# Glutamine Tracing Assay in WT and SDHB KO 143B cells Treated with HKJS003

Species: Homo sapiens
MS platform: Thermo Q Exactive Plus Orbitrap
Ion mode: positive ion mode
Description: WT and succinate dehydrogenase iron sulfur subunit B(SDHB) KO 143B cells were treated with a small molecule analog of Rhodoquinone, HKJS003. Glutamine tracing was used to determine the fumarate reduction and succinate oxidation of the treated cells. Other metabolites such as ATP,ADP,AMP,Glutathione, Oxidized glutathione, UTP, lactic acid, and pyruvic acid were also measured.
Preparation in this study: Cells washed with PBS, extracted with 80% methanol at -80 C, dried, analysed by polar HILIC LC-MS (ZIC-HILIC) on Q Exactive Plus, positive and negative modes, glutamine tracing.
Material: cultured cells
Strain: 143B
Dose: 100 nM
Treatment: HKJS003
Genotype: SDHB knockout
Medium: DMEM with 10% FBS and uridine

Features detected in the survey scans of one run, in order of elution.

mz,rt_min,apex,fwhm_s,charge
385.178,4.94,6.3e4,26,-
160.078,4.94,5.3e4,12,-
351.133,4.94,4.9e4,11,-
204.042,4.94,4.4e4,7,-
270.109,4.94,3.9e4,22,-
95.061,4.96,3.8e5,42,-
328.139,4.96,1.6e5,19,-
193.095,4.96,1.0e5,20,-
132.053,4.96,8.0e4,14,-
189.123,4.96,7.0e4,17,-
409.067,4.96,6.7e4,10,-
133.064,4.96,4.9e4,16,-
175.108,4.96,4.9e4,19,-
316.285,4.96,4.8e4,10,-
241.155,4.98,2.8e5,20,-
190.108,4.98,1.7e5,78,-
166.098,4.98,1.6e5,13,-
226.024,4.98,1.5e5,22,-
166.073,4.98,1.3e5,16,-
166.068,4.98,1.0e5,16,-
276.144,4.98,1.0e5,17,-
214.065,4.98,8.5e4,22,-
166.105,4.98,7.4e4,11,-
227.139,4.98,6.3e4,53,-
142.069,4.98,4.8e4,14,-
483.409,4.98,4.7e4,39,-
264.125,4.98,4.4e4,49,-
205.086,4.98,3.0e4,32,-
72.081,5.01,3.1e5,20,-
476.102,5.01,8.4e4,19,-
209.069,5.01,6.0e4,14,-
142.086,5.01,5.3e4,93,-
262.108,5.01,3.5e4,10,-
150.113,5.01,3.1e4,6,-
229.155,5.03,2.0e5,16,-
144.066,5.03,7.2e4,30,-
560.471,5.03,5.5e4,27,-
208.064,5.03,5.4e4,17,-
337.144,5.03,5.2e4,45,-
144.175,5.03,4.8e4,27,-
174.113,5.03,4.4e4,16,-
685.205,5.03,3.0e4,17,-
81.045,5.06,2.7e5,146,-
294.155,5.06,2.5e5,29,-
316.137,5.06,1.3e5,29,-
138.091,5.06,4.1e4,39,-
145.097,5.06,3.8e4,42,-
89.060,5.06,3.6e4,13,-
289.274,5.06,3.4e4,26,-
190.032,5.06,3.3e4,27,-
610.185,5.06,3.3e4,27,-
546.401,5.06,2.1e4,9,-
129.103,5.08,3.2e5,14,-
189.074,5.08,1.2e5,12,-
250.043,5.08,8.3e4,12,-
105.045,5.08,8.1e4,9,-
289.041,5.08,6.9e4,26,-
183.088,5.08,5.8e4,14,-
286.238,5.08,4.7e4,26,-
263.082,5.08,4.3e4,29,-
143.118,5.08,3.3e4,13,-
508.343,5.08,3.0e4,19,-
118.091,5.11,5.8e4,20,-
708.512,5.11,2.7e4,14,-
228.196,5.11,2.3e4,7,-
436.342,5.11,2.1e4,9,-
74.099,5.13,4.2e4,13,-
130.123,5.13,3.9e4,100,-
311.023,5.13,3.3e4,7,-
515.414,5.13,2.8e4,13,-
105.063,5.13,2.8e4,30,-
746.564,5.13,2.7e4,14,-
215.077,5.15,3.0e4,17,-
128.954,5.18,3.7e5,12,-
250.080,5.18,1.7e5,16,-
144.928,5.18,1.4e5,13,-
200.176,5.18,6.2e4,10,-
130.163,5.18,4.8e4,17,-
284.331,5.18,3.0e4,13,-
267.051,5.18,2.8e4,10,-
120.102,5.20,5.6e4,53,-
456.186,5.20,4.4e4,10,-
232.170,5.20,3.3e4,29,-
236.165,5.20,2.7e4,9,-
159.100,5.20,2.3e4,16,-
400.888,5.20,2.0e4,9,-
72.081,5.23,3.1e5,13,-
251.077,5.23,1.0e5,14,-
139.040,5.23,9.5e4,19,-
140.037,5.23,8.0e4,16,-
229.095,5.23,6.8e4,16,-
159.028,5.23,5.4e4,16,-
455.189,5.23,3.7e4,9,-
146.027,5.23,3.6e4,12,-
141.051,5.23,3.4e4,14,-
192.090,5.25,9.0e4,17,-
266.054,5.25,4.7e4,13,-
161.022,5.25,3.0e4,10,-
316.954,5.25,2.4e4,10,-
216.058,5.27,9.5e4,14,-
393.298,5.27,3.4e4,17,-
168.069,5.27,3.2e4,13,-
533.444,5.27,2.6e4,14,-
235.091,5.27,2.6e4,9,-
167.107,5.27,2.4e4,12,-
210.114,5.30,3.1e5,19,-
154.990,5.30,7.1e4,16,-
522.597,5.30,4.2e4,30,-
232.096,5.30,3.7e4,14,-
186.076,5.30,3.0e4,19,-
185.129,5.30,2.8e4,10,-
262.165,5.32,1.4e5,22,-
136.076,5.32,1.1e5,22,-
217.092,5.32,5.3e4,17,-
203.103,5.32,5.3e4,29,-
253.056,5.32,4.4e4,9,-
388.254,5.32,4.1e4,43,-
170.129,5.32,3.6e4,37,-
120.045,5.32,3.6e4,7,-
258.109,5.32,3.3e4,11,-
124.059,5.32,3.3e4,11,-
84.064,5.32,2.9e4,26,-
201.087,5.32,2.8e4,7,-
142.098,5.32,2.7e4,19,-
147.056,5.32,2.5e4,10,-
94.066,5.35,1.6e5,16,-
150.113,5.35,3.9e4,13,-
556.443,5.35,3.5e4,25,-
297.243,5.35,3.5e4,33,-
236.150,5.35,2.7e4,11,-
72.081,5.37,3.9e5,17,-
192.066,5.37,3.1e5,11,-
105.045,5.37,9.4e4,26,-
148.994,5.37,8.0e4,19,-
271.073,5.37,7.0e4,27,-
787.604,5.37,5.5e4,11,-
150.078,5.37,4.9e4,17,-
108.081,5.37,3.7e4,19,-
174.055,5.37,3.7e4,9,-
353.210,5.37,3.5e4,10,-
251.981,5.37,3.5e4,24,-
355.129,5.37,3.3e4,27,-
151.087,5.37,3.2e4,33,-
148.097,5.39,2.1e5,17,-
210.079,5.39,1.6e5,30,-
107.967,5.39,1.5e5,26,-
132.151,5.39,9.3e4,16,-
475.321,5.39,8.1e4,37,-
121.084,5.39,6.9e4,6,-
416.261,5.39,5.5e4,22,-
514.313,5.39,4.9e4,30,-
241.180,5.39,4.1e4,17,-
163.087,5.39,3.5e4,9,-
105.070,5.39,3.2e4,20,-
342.096,5.39,3.2e4,14,-
267.135,5.39,2.8e4,7,-
203.082,5.42,3.5e5,16,1
132.109,5.42,2.5e5,16,-
144.102,5.42,2.2e5,19,-
132.095,5.42,2.1e5,14,-
132.094,5.42,2.1e5,10,-
132.112,5.42,2.1e5,11,-
154.084,5.42,1.9e5,16,-
86.101,5.42,1.5e5,6,-
326.193,5.42,6.1e4,26,-
319.116,5.42,5.9e4,26,-
272.070,5.42,5.9e4,7,-
319.055,5.42,5.6e4,37,-
341.098,5.42,5.5e4,22,-
139.988,5.42,5.4e4,22,-
231.074,5.42,5.1e4,11,-
192.138,5.42,5.0e4,40,-
468.390,5.42,4.9e4,43,-
164.107,5.42,4.6e4,42,-
732.552,5.42,4.4e4,22,-
348.174,5.42,4.4e4,26,-
174.149,5.42,4.3e4,45,-
439.383,5.42,3.7e4,30,-
123.081,5.42,3.5e4,19,-
283.175,5.42,3.4e4,17,-
198.113,5.42,3.4e4,29,-
175.090,5.42,2.7e4,19,-
319.284,5.42,2.5e4,20,-
760.585,5.44,1.1e5,19,1
175.087,5.44,9.2e4,16,-
158.081,5.44,7.8e4,26,-
177.063,5.44,7.1e4,27,-
261.043,5.44,6.4e4,17,-
502.410,5.44,4.6e4,22,-
97.040,5.44,4.1e4,29,-
105.070,5.44,3.8e4,11,-
321.112,5.44,3.4e4,9,-
181.122,5.44,3.4e4,32,-
86.071,5.44,3.1e4,9,-
222.149,5.44,3.0e4,12,-
164.930,5.44,2.9e4,11,-
329.142,5.47,9.6e4,20,-
132.088,5.47,8.0e4,14,-
786.601,5.47,7.3e4,26,-
130.164,5.47,5.5e4,36,-
